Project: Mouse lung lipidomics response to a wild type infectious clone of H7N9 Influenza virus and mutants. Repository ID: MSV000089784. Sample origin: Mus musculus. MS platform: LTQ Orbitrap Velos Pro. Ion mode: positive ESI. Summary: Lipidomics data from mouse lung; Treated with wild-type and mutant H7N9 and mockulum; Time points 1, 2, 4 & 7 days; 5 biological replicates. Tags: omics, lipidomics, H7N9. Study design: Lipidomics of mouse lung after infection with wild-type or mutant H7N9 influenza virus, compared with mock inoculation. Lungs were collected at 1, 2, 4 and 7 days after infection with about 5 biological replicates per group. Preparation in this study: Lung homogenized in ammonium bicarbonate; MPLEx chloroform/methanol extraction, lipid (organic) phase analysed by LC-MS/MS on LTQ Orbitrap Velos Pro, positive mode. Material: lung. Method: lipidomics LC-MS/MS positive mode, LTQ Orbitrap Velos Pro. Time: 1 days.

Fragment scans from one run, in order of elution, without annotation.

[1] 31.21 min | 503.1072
M/Z | 415.0369 | 359.0281 | 344.9760 | 326.9657 | 299.0617 | 281.0510 | 221.0840 | 167.0553 | 149.0448 | 147.0655
Intensity | 87 | 128 | 464 | 145 | 687 | 538 | 186 | 200 | 1000 | 89

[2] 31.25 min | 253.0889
M/Z | 236.2302 | 235.0940 | 217.2089 | 211.0260 | 207.1339 | 194.9740 | 193.0807 | 169.0519 | 151.1072 | 123.0743
Intensity | 69 | 1000 | 208 | 924 | 122 | 624 | 209 | 83 | 72 | 57

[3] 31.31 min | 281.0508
M/Z | 264.1926 | 263.2463 | 245.2269 | 239.1972 | 235.2114 | 223.1850 | 221.1721 | 207.1621 | 193.1411 | 191.1813
Intensity | 130 | 1000 | 226 | 67 | 162 | 89 | 737 | 95 | 61 | 68

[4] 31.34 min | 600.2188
M/Z | 582.3850 | 523.1415 | 522.2859 | 521.2908 | 507.1856 | 375.0992 | 374.0998 | 373.1189 | 372.1207 | 371.0775
Intensity | 35 | 1000 | 144 | 36 | 60 | 222 | 110 | 156 | 43 | 31

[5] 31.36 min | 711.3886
M/Z | 693.6174 | 666.5543 | 653.3640 | 651.5190 | 648.3401 | 613.5411 | 599.6143 | 581.4837 | 526.4327 | 523.3167
Intensity | 286 | 112 | 1000 | 89 | 142 | 107 | 101 | 106 | 133 | 93

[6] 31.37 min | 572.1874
M/Z | 555.5082 | 554.5923 | 553.7952 | 527.4312 | 523.1396 | 522.2842 | 509.3342 | 375.1429 | 374.1094 | 373.2217
Intensity | 187 | 202 | 91 | 133 | 1000 | 89 | 138 | 177 | 108 | 110

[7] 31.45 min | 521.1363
M/Z | 505.9504 | 505.0880 | 504.4225 | 503.4355 | 502.3981 | 475.3988 | 417.0739 | 282.9976 | 281.9828 | 281.0134
Intensity | 20 | 1000 | 95 | 96 | 83 | 36 | 17 | 312 | 112 | 219

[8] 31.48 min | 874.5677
M/Z | 857.7748 | 856.6602 | 842.6829 | 839.7257 | 838.6064 | 824.7576 | 787.5817 | 756.6105 | 689.6587 | 575.5043
Intensity | 59 | 266 | 105 | 45 | 65 | 59 | 153 | 102 | 1000 | 52

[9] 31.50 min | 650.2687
M/Z | 633.3907 | 632.4528 | 614.4213 | 605.5306 | 592.5499 | 587.5610 | 576.4600 | 519.3419 | 465.4228 | 349.1283
Intensity | 147 | 1000 | 130 | 617 | 143 | 237 | 161 | 225 | 256 | 129

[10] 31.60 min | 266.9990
M/Z | 249.2033 | 239.2171 | 231.2390 | 221.2079 | 211.1229 | 209.0875 | 207.1262 | 169.1191 | 151.1666 | 123.1270
Intensity | 1000 | 85 | 196 | 94 | 290 | 85 | 103 | 125 | 84 | 174

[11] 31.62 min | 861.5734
M/Z | 843.5781 | 802.6056 | 774.5282 | 676.6680 | 648.3929 | 647.6565 | 592.2179 | 498.3072 | 486.2518 | 219.2287
Intensity | 153 | 39 | 114 | 170 | 153 | 32 | 1000 | 100 | 62 | 34

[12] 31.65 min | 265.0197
M/Z | 248.1937 | 247.1950 | 246.1364 | 223.1049 | 220.0758 | 219.2065 | 205.1764 | 167.2021 | 153.1339 | 149.0608
Intensity | 62 | 1000 | 55 | 123 | 56 | 91 | 117 | 71 | 68 | 86

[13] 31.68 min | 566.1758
M/Z | 548.3866 | 547.5262 | 522.1087 | 521.1101 | 503.3695 | 372.1516 | 344.2133 | 299.0846 | 281.0643 | 184.0636
Intensity | 817 | 124 | 90 | 1000 | 145 | 133 | 89 | 179 | 111 | 143

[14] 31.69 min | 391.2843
M/Z | 373.2331 | 289.2051 | 279.0976 | 275.1480 | 261.0787 | 233.1359 | 166.9689 | 148.9757 | 113.0756 | 71.1000
Intensity | 40 | 29 | 982 | 23 | 219 | 20 | 229 | 1000 | 311 | 153

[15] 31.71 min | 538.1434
M/Z | 417.0345 | 346.9734 | 301.0590 | 300.0623 | 299.0616 | 283.0486 | 282.0508 | 281.0510 | 149.0449 | 104.1070
Intensity | 798 | 307 | 1000 | 348 | 704 | 700 | 292 | 598 | 851 | 735

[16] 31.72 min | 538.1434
M/Z | 521.0801 | 519.5801 | 505.1081 | 493.3980 | 480.3591 | 477.4682 | 475.4763 | 282.9926 | 282.0654 | 281.0888
Intensity | 1000 | 27 | 313 | 51 | 18 | 20 | 35 | 113 | 34 | 71

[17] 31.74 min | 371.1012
M/Z | 355.1059 | 353.0281 | 329.0230 | 311.1756 | 295.0236 | 259.1677 | 241.1512 | 195.0539 | 146.9549 | 128.9838
Intensity | 1000 | 70 | 295 | 41 | 34 | 233 | 66 | 68 | 64 | 58

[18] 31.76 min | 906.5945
M/Z | 889.3838 | 888.3927 | 820.5647 | 819.5436 | 721.6161 | 622.3546 | 577.4553 | 429.0840 | 355.0488 | 340.9283
Intensity | 298 | 422 | 208 | 941 | 241 | 188 | 178 | 1000 | 308 | 191

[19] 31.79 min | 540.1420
M/Z | 523.0395 | 521.6780 | 507.1835 | 504.3388 | 495.4555 | 494.3796 | 479.4236 | 477.4927 | 408.4531 | 283.0084
Intensity | 1000 | 136 | 118 | 56 | 231 | 60 | 53 | 274 | 55 | 73

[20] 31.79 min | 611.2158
M/Z | 401.9837 | 356.0702 | 355.0696 | 300.0618 | 299.0616 | 286.0094 | 285.0099 | 281.0506 | 221.0844 | 149.0449
Intensity | 122 | 1000 | 724 | 137 | 202 | 221 | 340 | 129 | 292 | 228

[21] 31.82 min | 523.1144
M/Z | 507.1323 | 505.3271 | 504.4253 | 478.4572 | 477.5562 | 299.1095 | 283.0692 | 282.0657 | 281.0248 | 223.0848
Intensity | 198 | 1000 | 486 | 252 | 243 | 315 | 636 | 245 | 449 | 202

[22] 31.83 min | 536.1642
M/Z | 415.0365 | 359.0282 | 344.9758 | 341.0179 | 299.0617 | 281.0510 | 223.0633 | 221.0841 | 167.0552 | 149.0448
Intensity | 618 | 132 | 147 | 97 | 1000 | 843 | 106 | 132 | 102 | 492

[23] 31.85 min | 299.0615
M/Z | 281.1885 | 280.2658 | 261.3178 | 235.1172 | 217.1078 | 151.0240 | 135.0290 | 127.0920 | 111.0792 | 109.1013
Intensity | 579 | 599 | 492 | 1000 | 704 | 931 | 791 | 426 | 436 | 687

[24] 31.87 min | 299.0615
M/Z | 283.1891 | 281.2439 | 263.1894 | 254.2029 | 253.2299 | 240.8820 | 239.1799 | 221.1669 | 217.1209 | 199.0285
Intensity | 514 | 1000 | 283 | 152 | 292 | 119 | 324 | 124 | 272 | 339

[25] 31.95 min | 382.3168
M/Z | 365.2534 | 364.3474 | 347.2751 | 346.2679 | 337.1829 | 323.2527 | 322.1718 | 319.2659 | 175.0304 | 103.0188
Intensity | 48 | 248 | 32 | 41 | 231 | 59 | 83 | 25 | 564 | 1000

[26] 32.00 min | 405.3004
M/Z | 387.1896 | 289.0103 | 275.2378 | 261.0917 | 247.0778 | 148.9829 | 141.0261 | 127.1034 | 113.1097 | 99.0706
Intensity | 457 | 453 | 432 | 508 | 1000 | 251 | 499 | 271 | 298 | 493

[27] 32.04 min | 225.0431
M/Z | 209.0503 | 207.1475 | 197.0920 | 189.2188 | 183.0779 | 165.2007 | 161.1449 | 149.1543 | 137.1096 | 123.1612
Intensity | 1000 | 667 | 60 | 81 | 248 | 73 | 45 | 44 | 75 | 48

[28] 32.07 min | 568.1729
M/Z | 550.3717 | 549.4590 | 532.5343 | 523.3545 | 522.7268 | 519.2643 | 505.4771 | 371.2032 | 300.6898 | 299.0627
Intensity | 148 | 130 | 105 | 1000 | 75 | 294 | 203 | 104 | 66 | 79

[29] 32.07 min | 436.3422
M/Z | 392.3235 | 320.2881 | 269.1545 | 209.2248 | 167.0340 | 166.9996 | 149.0231 | 108.0409 | 100.1121 | 98.9843
Intensity | 80 | 70 | 64 | 71 | 99 | 90 | 1000 | 71 | 755 | 440

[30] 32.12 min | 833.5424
M/Z | 816.4955 | 815.5375 | 747.6359 | 746.6010 | 649.5546 | 648.5612 | 627.6658 | 356.0740 | 355.0538 | 207.9678
Intensity | 75 | 136 | 1000 | 191 | 303 | 202 | 83 | 203 | 239 | 69

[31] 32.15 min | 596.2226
M/Z | 579.5170 | 578.3788 | 552.5942 | 551.6035 | 550.7654 | 533.4804 | 520.2348 | 519.1271 | 503.1884 | 371.1420
Intensity | 267 | 118 | 52 | 65 | 72 | 129 | 54 | 1000 | 105 | 438

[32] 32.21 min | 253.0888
M/Z | 235.8705 | 235.1451 | 217.2575 | 210.9847 | 207.1961 | 197.1646 | 195.8272 | 195.0092 | 193.1219 | 125.1537
Intensity | 80 | 1000 | 152 | 727 | 113 | 106 | 85 | 756 | 176 | 65

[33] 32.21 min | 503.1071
M/Z | 415.0366 | 359.0291 | 344.9762 | 341.0177 | 326.9652 | 299.0617 | 281.0511 | 221.0842 | 167.0554 | 149.0448
Intensity | 429 | 198 | 480 | 158 | 140 | 932 | 787 | 191 | 194 | 1000

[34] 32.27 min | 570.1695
M/Z | 553.3798 | 552.4384 | 551.6655 | 525.3842 | 512.2355 | 507.4308 | 489.4922 | 483.3415 | 465.3115 | 385.3496
Intensity | 806 | 654 | 184 | 1000 | 194 | 643 | 263 | 218 | 332 | 268

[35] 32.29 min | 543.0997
M/Z | 543.1041 | 526.4028 | 525.5519 | 524.5012 | 511.4185 | 508.5027 | 498.4619 | 497.5598 | 496.4385 | 479.5709
Intensity | 1000 | 79 | 97 | 51 | 102 | 49 | 67 | 28 | 53 | 49

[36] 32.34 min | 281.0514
M/Z | 264.2485 | 263.1889 | 253.1283 | 245.2453 | 235.2542 | 223.0732 | 221.0744 | 207.1498 | 205.2079 | 193.0877
Intensity | 71 | 1000 | 54 | 156 | 94 | 57 | 132 | 84 | 48 | 45

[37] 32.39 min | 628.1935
M/Z | 611.5446 | 610.6237 | 593.4677 | 583.5610 | 570.5288 | 565.5417 | 505.0645 | 489.1205 | 342.2906 | 341.3133
Intensity | 107 | 133 | 43 | 113 | 49 | 57 | 59 | 58 | 269 | 1000

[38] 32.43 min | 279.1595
M/Z | 261.1729 | 251.2034 | 243.1083 | 233.2233 | 223.1057 | 219.1870 | 205.0094 | 167.0435 | 149.0466 | 109.1070
Intensity | 258 | 25 | 43 | 28 | 35 | 25 | 1000 | 84 | 167 | 29

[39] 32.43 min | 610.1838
M/Z | 418.9959 | 415.0369 | 400.9841 | 355.0699 | 299.0620 | 285.0098 | 281.0513 | 239.0948 | 221.0843 | 149.0449
Intensity | 65 | 97 | 117 | 1000 | 181 | 257 | 140 | 123 | 271 | 157

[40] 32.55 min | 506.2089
M/Z | 489.8653 | 488.3897 | 487.5329 | 461.3670 | 460.4798 | 443.4084 | 371.1575 | 284.1308 | 282.2183 | 155.1690
Intensity | 291 | 332 | 279 | 1000 | 83 | 122 | 511 | 79 | 167 | 224

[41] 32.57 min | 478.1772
M/Z | 461.1610 | 460.3497 | 459.4592 | 433.3376 | 429.0471 | 415.4030 | 381.2728 | 371.1085 | 348.3727 | 237.0362
Intensity | 556 | 599 | 158 | 1000 | 181 | 109 | 99 | 291 | 108 | 671

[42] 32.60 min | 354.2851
M/Z | 339.0744 | 337.2518 | 336.3496 | 318.3310 | 309.2226 | 296.1793 | 294.2954 | 266.9944 | 175.0381 | 103.0371
Intensity | 15 | 339 | 101 | 14 | 58 | 21 | 17 | 168 | 657 | 1000

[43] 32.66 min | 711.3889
M/Z | 694.4287 | 693.3295 | 666.5135 | 653.3251 | 652.6851 | 651.4320 | 648.4414 | 613.5074 | 607.4417 | 587.4957
Intensity | 42 | 115 | 64 | 1000 | 56 | 65 | 42 | 84 | 43 | 56

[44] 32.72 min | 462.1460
M/Z | 445.9406 | 445.1202 | 444.4559 | 443.3571 | 429.0853 | 417.3421 | 402.1746 | 399.1664 | 332.2324 | 304.1961
Intensity | 18 | 1000 | 110 | 42 | 20 | 116 | 30 | 72 | 29 | 14

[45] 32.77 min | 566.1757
M/Z | 549.6253 | 548.5226 | 521.2006 | 506.3810 | 503.3468 | 372.1772 | 371.0515 | 369.3764 | 299.0164 | 281.0852
Intensity | 161 | 411 | 1000 | 155 | 401 | 201 | 131 | 121 | 147 | 255

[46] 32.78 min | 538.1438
M/Z | 417.0344 | 301.0592 | 300.0604 | 299.0616 | 283.0479 | 282.0525 | 281.0510 | 223.0639 | 149.0449 | 104.1070
Intensity | 530 | 764 | 253 | 780 | 561 | 286 | 565 | 406 | 662 | 1000

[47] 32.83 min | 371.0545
M/Z | 355.0985 | 353.1413 | 329.0113 | 311.0496 | 295.0700 | 259.1669 | 241.0974 | 195.0457 | 146.9476 | 128.9943
Intensity | 1000 | 140 | 546 | 47 | 49 | 279 | 97 | 90 | 59 | 68

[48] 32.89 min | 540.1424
M/Z | 523.6033 | 522.9880 | 521.4448 | 507.1131 | 495.4514 | 477.4225 | 300.9399 | 299.0216 | 283.0498 | 281.1107
Intensity | 51 | 1000 | 53 | 66 | 127 | 110 | 45 | 62 | 37 | 35

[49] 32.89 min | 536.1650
M/Z | 415.0367 | 359.0283 | 344.9763 | 341.0181 | 299.0619 | 281.0512 | 223.0635 | 221.0842 | 167.0554 | 149.0449
Intensity | 618 | 138 | 153 | 95 | 1000 | 812 | 94 | 117 | 106 | 510

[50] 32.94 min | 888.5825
M/Z | 871.5319 | 870.6133 | 828.5580 | 801.5330 | 798.7483 | 703.6587 | 505.3124 | 486.2629 | 385.2233 | 361.2190
Intensity | 292 | 401 | 165 | 744 | 175 | 628 | 166 | 137 | 892 | 1000

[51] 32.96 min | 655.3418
M/Z | 638.5598 | 637.5647 | 449.1593 | 448.2015 | 447.2200 | 393.2129 | 392.2138 | 391.2268 | 354.3028 | 353.3688
Intensity | 93 | 107 | 1000 | 984 | 329 | 220 | 239 | 120 | 90 | 69

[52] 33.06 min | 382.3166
M/Z | 365.3411 | 364.3924 | 346.3319 | 337.2179 | 336.2120 | 323.3243 | 318.3820 | 181.1785 | 175.1232 | 103.0817
Intensity | 39 | 144 | 21 | 236 | 24 | 35 | 19 | 22 | 534 | 1000

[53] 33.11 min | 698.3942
M/Z | 681.3672 | 680.6195 | 653.4879 | 635.6800 | 617.5408 | 611.4895 | 600.7633 | 600.0639 | 574.5988 | 557.5629
Intensity | 330 | 1000 | 543 | 495 | 409 | 289 | 659 | 286 | 634 | 279

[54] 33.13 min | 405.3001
M/Z | 387.2305 | 360.3174 | 289.0130 | 275.1371 | 261.1320 | 247.1323 | 148.9790 | 141.1364 | 127.0902 | 99.0464
Intensity | 586 | 208 | 575 | 369 | 337 | 1000 | 646 | 393 | 209 | 295

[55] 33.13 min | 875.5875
M/Z | 770.5087 | 552.3418 | 334.1759 | 282.1434 | 219.1738 | 212.0665 | 205.1581 | 184.0730 | 163.1127 | 153.1285
Intensity | 460 | 622 | 465 | 73 | 967 | 61 | 77 | 1000 | 58 | 63

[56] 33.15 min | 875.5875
M/Z | 857.7181 | 843.7743 | 825.7301 | 802.6934 | 770.5568 | 714.5134 | 690.7983 | 584.4343 | 552.4031 | 394.3142
Intensity | 102 | 148 | 88 | 113 | 1000 | 257 | 157 | 91 | 543 | 98

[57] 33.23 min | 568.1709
M/Z | 551.4165 | 550.4718 | 523.4028 | 519.2645 | 510.2530 | 505.3706 | 492.3728 | 487.3812 | 481.3934 | 469.4015
Intensity | 313 | 348 | 1000 | 137 | 213 | 698 | 84 | 158 | 130 | 106

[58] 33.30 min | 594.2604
M/Z | 577.4985 | 576.5413 | 575.7834 | 549.4977 | 531.6014 | 513.5200 | 489.0599 | 486.9362 | 429.0454 | 357.0766
Intensity | 29 | 78 | 40 | 85 | 48 | 24 | 967 | 27 | 1000 | 106

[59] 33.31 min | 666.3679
M/Z | 621.3107 | 565.2483 | 509.1851 | 453.1228 | 433.1542 | 335.1773 | 279.1147 | 271.2059 | 223.0519 | 215.1432
Intensity | 1000 | 122 | 397 | 85 | 62 | 105 | 86 | 71 | 40 | 31

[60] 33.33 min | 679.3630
M/Z | 661.5678 | 660.4800 | 633.6050 | 619.9624 | 606.5286 | 576.4489 | 569.6502 | 538.2810 | 473.3089 | 433.9182
Intensity | 1000 | 309 | 263 | 294 | 334 | 421 | 232 | 354 | 249 | 235

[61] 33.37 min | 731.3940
M/Z | 713.6154 | 712.7424 | 671.4714 | 656.7853 | 654.2642 | 633.6462 | 481.3357 | 445.3390 | 371.1843 | 184.0337
Intensity | 608 | 176 | 297 | 190 | 199 | 527 | 496 | 170 | 241 | 1000

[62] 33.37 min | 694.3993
M/Z | 683.6981 | 621.3055 | 581.7936 | 551.4977 | 510.1540 | 509.1629 | 413.9293 | 343.8638 | 302.2761 | 184.0733
Intensity | 55 | 166 | 56 | 116 | 61 | 57 | 57 | 60 | 56 | 1000

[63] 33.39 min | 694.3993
M/Z | 676.5052 | 675.5601 | 649.5768 | 648.7914 | 631.6733 | 621.3461 | 596.5571 | 551.6444 | 509.5003 | 184.0028
Intensity | 244 | 150 | 213 | 121 | 330 | 843 | 148 | 1000 | 345 | 136

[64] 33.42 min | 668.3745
M/Z | 623.3168 | 622.3152 | 567.2551 | 511.1914 | 510.1887 | 455.1273 | 454.1245 | 435.1608 | 434.1554 | 280.1177
Intensity | 1000 | 99 | 64 | 252 | 175 | 54 | 50 | 39 | 48 | 62

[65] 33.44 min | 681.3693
M/Z | 664.4952 | 663.5808 | 662.6731 | 636.6008 | 635.5435 | 622.4034 | 621.4695 | 549.4625 | 496.4705 | 377.2185
Intensity | 123 | 172 | 161 | 127 | 111 | 1000 | 327 | 132 | 163 | 91

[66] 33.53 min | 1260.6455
M/Z | 1200.4672 | 1175.6039 | 1168.4783 | 1165.6016 | 1142.3665 | 1003.0521 | 951.0674 | 950.4540 | 827.3029 | 774.9875
Intensity | 74 | 108 | 211 | 90 | 75 | 103 | 726 | 1000 | 75 | 81

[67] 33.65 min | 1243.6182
M/Z | 1225.9753 | 1207.8892 | 1155.7559 | 1134.7009 | 715.7071 | 623.4483 | 622.3486 | 621.2576 | 514.1576 | 483.0493
Intensity | 114 | 63 | 94 | 86 | 57 | 586 | 1000 | 262 | 80 | 60

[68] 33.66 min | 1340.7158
M/Z | 1323.0668 | 1296.5049 | 1281.8912 | 1258.9265 | 1195.7494 | 721.0657 | 720.3809 | 719.4129 | 700.6920 | 465.2939
Intensity | 184 | 96 | 58 | 49 | 43 | 46 | 527 | 1000 | 55 | 66

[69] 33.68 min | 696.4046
M/Z | 679.4654 | 678.4230 | 651.3450 | 636.5423 | 623.3694 | 622.2284 | 621.3000 | 598.6071 | 572.6342 | 511.4710
Intensity | 292 | 448 | 311 | 198 | 300 | 236 | 1000 | 236 | 238 | 679

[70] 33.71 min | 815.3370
M/Z | 798.6498 | 797.6473 | 675.5472 | 631.5914 | 630.6100 | 629.6052 | 337.2089 | 196.0265 | 194.9639 | 184.0050
Intensity | 251 | 165 | 65 | 892 | 421 | 95 | 340 | 223 | 1000 | 525

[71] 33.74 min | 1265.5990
M/Z | 646.1647 | 645.3006 | 644.2879 | 643.2938
Intensity | 12 | 639 | 1000 | 550

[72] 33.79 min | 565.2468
M/Z | 510.2574 | 509.2265 | 453.1590 | 377.1310 | 335.1806 | 279.0883 | 271.1933 | 243.1946 | 241.1791 | 215.0961
Intensity | 26 | 1000 | 67 | 12 | 153 | 52 | 104 | 14 | 28 | 32

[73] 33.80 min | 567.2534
M/Z | 567.2532 | 511.1905 | 510.1871 | 455.1274 | 280.1176 | 279.1141 | 273.2120 | 272.2089 | 271.2057 | 223.0516
Intensity | 1000 | 655 | 162 | 175 | 155 | 129 | 153 | 143 | 119 | 117

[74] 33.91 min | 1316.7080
M/Z | 1316.6995 | 1302.0199 | 1298.7334 | 1271.0396 | 1231.5640 | 963.5323 | 912.6853 | 846.6012 | 808.4962 | 750.7405
Intensity | 1000 | 545 | 536 | 333 | 846 | 392 | 570 | 310 | 384 | 604

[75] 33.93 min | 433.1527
M/Z | 377.1322 | 335.1714 | 322.9959 | 321.0188 | 279.0902 | 271.3037 | 244.9698 | 223.0132 | 215.1002 | 159.0526
Intensity | 1000 | 48 | 29 | 248 | 174 | 14 | 86 | 55 | 59 | 21

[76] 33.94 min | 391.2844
M/Z | 374.2766 | 373.2996 | 346.3303 | 279.8586 | 279.1003 | 260.9475 | 233.1424 | 166.9460 | 148.9451 | 113.0308
Intensity | 17 | 61 | 19 | 15 | 929 | 248 | 25 | 231 | 1000 | 347

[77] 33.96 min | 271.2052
M/Z | 254.1920 | 253.1926 | 243.2148 | 229.0864 | 215.1092 | 211.1516 | 197.1451 | 187.1817 | 159.0600 | 121.1389
Intensity | 30 | 102 | 50 | 47 | 1000 | 31 | 28 | 30 | 460 | 48

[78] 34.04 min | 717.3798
M/Z | 700.3994 | 699.5577 | 659.0093 | 657.6775 | 654.5437 | 653.8705 | 636.2370 | 629.5356 | 619.5737 | 532.5239
Intensity | 251 | 1000 | 428 | 228 | 285 | 229 | 300 | 312 | 957 | 249

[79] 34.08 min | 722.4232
M/Z | 705.5477 | 704.4788 | 677.5728 | 623.3386 | 622.4468 | 579.5801 | 537.3485 | 496.3921 | 478.4042 | 184.0629
Intensity | 318 | 583 | 233 | 1000 | 280 | 209 | 166 | 662 | 318 | 206

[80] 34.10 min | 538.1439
M/Z | 521.1447 | 520.5321 | 519.6663 | 505.0425 | 493.3587 | 492.4353 | 475.4514 | 282.9700 | 282.0501 | 281.0463
Intensity | 1000 | 177 | 52 | 347 | 119 | 122 | 39 | 94 | 33 | 71

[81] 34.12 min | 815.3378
M/Z | 685.2350 | 632.2336 | 630.5522 | 207.9978 | 195.0358 | 185.0766 | 184.0731 | 124.9997 | 116.9679 | 98.9844
Intensity | 19 | 16 | 42 | 51 | 525 | 53 | 1000 | 32 | 213 | 16

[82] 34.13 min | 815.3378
M/Z | 797.7499 | 796.7560 | 755.8079 | 631.5703 | 630.6193 | 629.6516 | 628.7122 | 594.5120 | 194.9851 | 184.0295
Intensity | 108 | 139 | 25 | 27 | 1000 | 286 | 26 | 69 | 638 | 189

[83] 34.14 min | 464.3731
M/Z | 447.1327 | 391.0721 | 327.0545 | 184.0734 | 171.1376 | 149.0229 | 125.0000 | 113.0605 | 100.1123 | 97.0649
Intensity | 1000 | 718 | 439 | 713 | 535 | 737 | 607 | 451 | 605 | 466

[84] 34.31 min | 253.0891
M/Z | 235.1752 | 217.1614 | 211.0333 | 207.2608 | 194.9882 | 193.0872 | 179.1190 | 175.1687 | 169.0995 | 59.0579
Intensity | 936 | 209 | 1000 | 209 | 848 | 287 | 91 | 69 | 70 | 406

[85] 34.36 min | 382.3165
M/Z | 365.2168 | 364.2831 | 337.3625 | 336.4119 | 324.1289 | 322.2348 | 319.2269 | 175.0348 | 118.9922 | 103.0419
Intensity | 85 | 194 | 224 | 37 | 28 | 28 | 38 | 441 | 25 | 1000

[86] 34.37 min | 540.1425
M/Z | 523.2429 | 522.4568 | 521.6441 | 507.2509 | 495.5396 | 494.9087 | 479.3228 | 477.4924 | 459.5266 | 283.1077
Intensity | 1000 | 504 | 89 | 234 | 265 | 90 | 55 | 317 | 57 | 62

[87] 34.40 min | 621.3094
M/Z | 621.3170 | 565.9832 | 565.2346 | 509.1978 | 453.1324 | 433.1508 | 335.1425 | 279.0858 | 271.1439 | 241.1268
Intensity | 554 | 63 | 1000 | 389 | 41 | 158 | 185 | 50 | 130 | 82

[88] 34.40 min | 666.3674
M/Z | 621.3097 | 565.2474 | 509.1845 | 453.1225 | 433.1540 | 335.1765 | 279.1143 | 271.2055 | 223.0517 | 215.1429
Intensity | 1000 | 113 | 379 | 91 | 54 | 92 | 87 | 74 | 43 | 33

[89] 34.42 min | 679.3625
M/Z | 662.4700 | 661.5141 | 660.5471 | 634.5912 | 633.4651 | 621.4810 | 619.8304 | 619.1085 | 515.1000 | 184.0431
Intensity | 374 | 1000 | 410 | 173 | 210 | 222 | 115 | 201 | 123 | 124

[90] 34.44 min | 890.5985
M/Z | 872.6228 | 832.6556 | 830.6603 | 803.5889 | 771.6165 | 705.5790 | 606.1379 | 553.4137 | 387.4186 | 363.2767
Intensity | 349 | 87 | 94 | 608 | 441 | 1000 | 275 | 143 | 155 | 116

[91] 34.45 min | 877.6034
M/Z | 554.3585 | 498.2947 | 364.1866 | 346.1759 | 336.1916 | 280.1286 | 219.1741 | 207.1741 | 203.1428 | 163.1117
Intensity | 24 | 35 | 114 | 58 | 461 | 30 | 1000 | 52 | 24 | 103

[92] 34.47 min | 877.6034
M/Z | 772.5510 | 688.3710 | 632.3492 | 614.3422 | 576.2791 | 558.2849 | 470.2245 | 396.1866 | 364.2149 | 219.1205
Intensity | 141 | 284 | 469 | 127 | 1000 | 365 | 634 | 399 | 264 | 358

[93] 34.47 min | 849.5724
M/Z | 660.4000 | 576.2676 | 554.3576 | 498.2956 | 470.2279 | 396.2122 | 364.1866 | 336.1916 | 219.1741 | 163.1117
Intensity | 58 | 38 | 64 | 96 | 131 | 46 | 301 | 504 | 1000 | 190

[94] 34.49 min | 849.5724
M/Z | 832.5675 | 776.4871 | 688.3351 | 632.2513 | 614.3120 | 576.2857 | 558.2838 | 470.2155 | 396.1663 | 219.1134
Intensity | 562 | 668 | 331 | 629 | 645 | 884 | 1000 | 404 | 458 | 285

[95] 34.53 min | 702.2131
M/Z | 685.5256 | 684.4182 | 667.0888 | 445.1014 | 429.0612 | 371.0394 | 355.0595 | 296.9982 | 281.0431 | 223.0268
Intensity | 271 | 510 | 1000 | 975 | 742 | 601 | 243 | 204 | 113 | 184

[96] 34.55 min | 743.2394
M/Z | 725.6864 | 699.5519 | 698.4845 | 697.5581 | 687.5491 | 684.4340 | 683.4348 | 645.5900 | 600.7079 | 558.4066
Intensity | 378 | 330 | 784 | 363 | 316 | 520 | 1000 | 790 | 361 | 320

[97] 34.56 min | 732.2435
M/Z | 669.1294 | 447.1588 | 446.1530 | 445.1787 | 431.1220 | 430.1183 | 429.1247 | 373.1035 | 371.0999 | 184.0439
Intensity | 726 | 1000 | 337 | 422 | 894 | 317 | 387 | 428 | 392 | 522

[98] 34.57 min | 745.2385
M/Z | 728.0970 | 727.2537 | 699.9966 | 686.4546 | 685.5568 | 660.5430 | 621.7198 | 604.6582 | 580.2195 | 183.9754
Intensity | 412 | 1000 | 354 | 359 | 584 | 414 | 259 | 494 | 381 | 637

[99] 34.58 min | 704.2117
M/Z | 686.5941 | 669.2877 | 447.1369 | 446.2275 | 445.1114 | 431.1110 | 373.1846 | 371.1990 | 357.1698 | 184.0589
Intensity | 252 | 1000 | 899 | 214 | 278 | 357 | 240 | 299 | 267 | 513

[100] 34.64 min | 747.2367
M/Z | 729.6705 | 728.6455 | 687.4414 | 649.6465 | 562.5200 | 465.3452 | 463.3151 | 389.3698 | 185.0738 | 184.0677
Intensity | 452 | 250 | 131 | 197 | 97 | 90 | 182 | 72 | 98 | 1000

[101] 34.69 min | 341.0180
M/Z | 341.0181 | 326.9647 | 324.9870 | 323.3224 | 305.3120 | 109.1013 | 97.1010 | 95.0859 | 91.0577
Intensity | 1000 | 7 | 379 | 10 | 8 | 5 | 5 | 9 | 7

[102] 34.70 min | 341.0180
M/Z | 325.9480 | 324.8256 | 323.2450 | 322.2299 | 305.2641 | 299.2380 | 285.2004 | 284.2264 | 282.9723 | 281.1944
Intensity | 224 | 875 | 1000 | 137 | 429 | 63 | 89 | 65 | 72 | 130

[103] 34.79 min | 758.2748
M/Z | 740.8351 | 699.4996 | 698.5326 | 617.5671 | 503.0704 | 429.1491 | 355.0490 | 341.0943 | 280.9695 | 183.9593
Intensity | 222 | 156 | 369 | 164 | 764 | 457 | 104 | 143 | 736 | 1000

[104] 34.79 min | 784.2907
M/Z | 599.5020 | 577.5187 | 207.9978 | 185.0771 | 184.0732 | 146.9815 | 125.0000 | 120.9660 | 100.1122 | 95.0859
Intensity | 31 | 84 | 205 | 88 | 1000 | 36 | 24 | 23 | 418 | 19

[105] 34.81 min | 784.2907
M/Z | 766.6719 | 748.5283 | 725.5684 | 724.5208 | 697.5381 | 643.6860 | 599.5210 | 577.6456 | 421.3575 | 184.0153
Intensity | 241 | 126 | 257 | 282 | 187 | 309 | 1000 | 143 | 221 | 613

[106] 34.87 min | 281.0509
M/Z | 264.2335 | 263.1753 | 245.1815 | 235.2413 | 221.1127 | 207.0374 | 197.0564 | 165.0843 | 137.1320 | 123.1254
Intensity | 54 | 1000 | 119 | 126 | 112 | 64 | 78 | 67 | 53 | 62

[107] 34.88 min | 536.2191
M/Z | 415.0366 | 359.0281 | 344.9763 | 341.0180 | 299.0617 | 281.0511 | 223.0632 | 221.0839 | 167.0554 | 149.0448
Intensity | 462 | 150 | 212 | 89 | 1000 | 792 | 112 | 123 | 106 | 564

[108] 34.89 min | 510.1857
M/Z | 461.1369 | 357.0668 | 313.0957 | 312.1014 | 311.0981 | 239.0760 | 238.0798 | 237.0793 | 163.0603
Intensity | 12 | 11 | 36 | 11 | 17 | 783 | 326 | 1000 | 20

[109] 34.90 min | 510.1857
M/Z | 465.3520 | 461.9786 | 461.1159 | 460.2762 | 459.3557 | 313.1027 | 239.0437 | 238.0441 | 237.0585
Intensity | 13 | 22 | 1000 | 49 | 15 | 21 | 133 | 57 | 127

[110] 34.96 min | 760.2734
M/Z | 743.5042 | 742.4325 | 575.5768 | 505.2122 | 504.1641 | 371.1482 | 355.1650 | 283.0637 | 281.0308 | 183.9895
Intensity | 76 | 139 | 265 | 220 | 95 | 83 | 119 | 73 | 159 | 1000

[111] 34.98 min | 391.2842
M/Z | 373.2813 | 331.1643 | 279.9299 | 279.1087 | 261.0423 | 251.1529 | 233.0104 | 166.9733 | 148.9803 | 113.1001
Intensity | 66 | 23 | 17 | 1000 | 263 | 17 | 19 | 215 | 980 | 371

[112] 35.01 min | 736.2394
M/Z | 673.0874 | 451.1418 | 449.1176 | 448.1599 | 435.1237 | 433.0871 | 375.0993 | 373.0389 | 184.9084 | 183.9665
Intensity | 395 | 170 | 242 | 170 | 157 | 394 | 183 | 165 | 258 | 1000

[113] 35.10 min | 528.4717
M/Z | 519.5890 | 511.4394 | 510.4149 | 493.1581 | 483.4428 | 470.4193 | 468.2358 | 465.3342 | 452.2371 | 447.3915
Intensity | 210 | 643 | 1000 | 328 | 998 | 487 | 294 | 660 | 222 | 278

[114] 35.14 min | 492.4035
M/Z | 475.4541 | 474.3504 | 448.3239 | 447.3671 | 446.4055 | 411.2215 | 403.9753 | 289.1103 | 271.2404 | 270.2274
Intensity | 23 | 59 | 23 | 1000 | 44 | 15 | 16 | 15 | 28 | 210

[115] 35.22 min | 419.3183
M/Z | 307.1421 | 293.1741 | 289.1801 | 275.1020 | 261.1201 | 148.9869 | 141.1150 | 127.0805 | 113.0630 | 85.0908
Intensity | 44 | 243 | 182 | 1000 | 211 | 85 | 130 | 634 | 123 | 179

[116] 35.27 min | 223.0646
M/Z | 209.0751 | 207.7632 | 206.9795 | 205.1825 | 187.1016 | 179.1428 | 177.0425 | 163.0391 | 147.0566 | 95.1080
Intensity | 34 | 31 | 1000 | 226 | 38 | 21 | 303 | 29 | 27 | 17

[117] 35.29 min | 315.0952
M/Z | 298.2718 | 297.2976 | 296.3092 | 279.3486 | 274.1778 | 273.2584 | 270.1810 | 269.2378 | 258.2543 | 241.2745
Intensity | 242 | 1000 | 209 | 167 | 187 | 277 | 686 | 329 | 172 | 270

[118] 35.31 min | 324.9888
M/Z | 324.9865 | 308.3054 | 307.2429 | 306.2409 | 289.2237 | 280.2722 | 279.3420 | 266.8500 | 265.1900 | 197.1986
Intensity | 850 | 149 | 1000 | 186 | 298 | 145 | 120 | 174 | 143 | 91
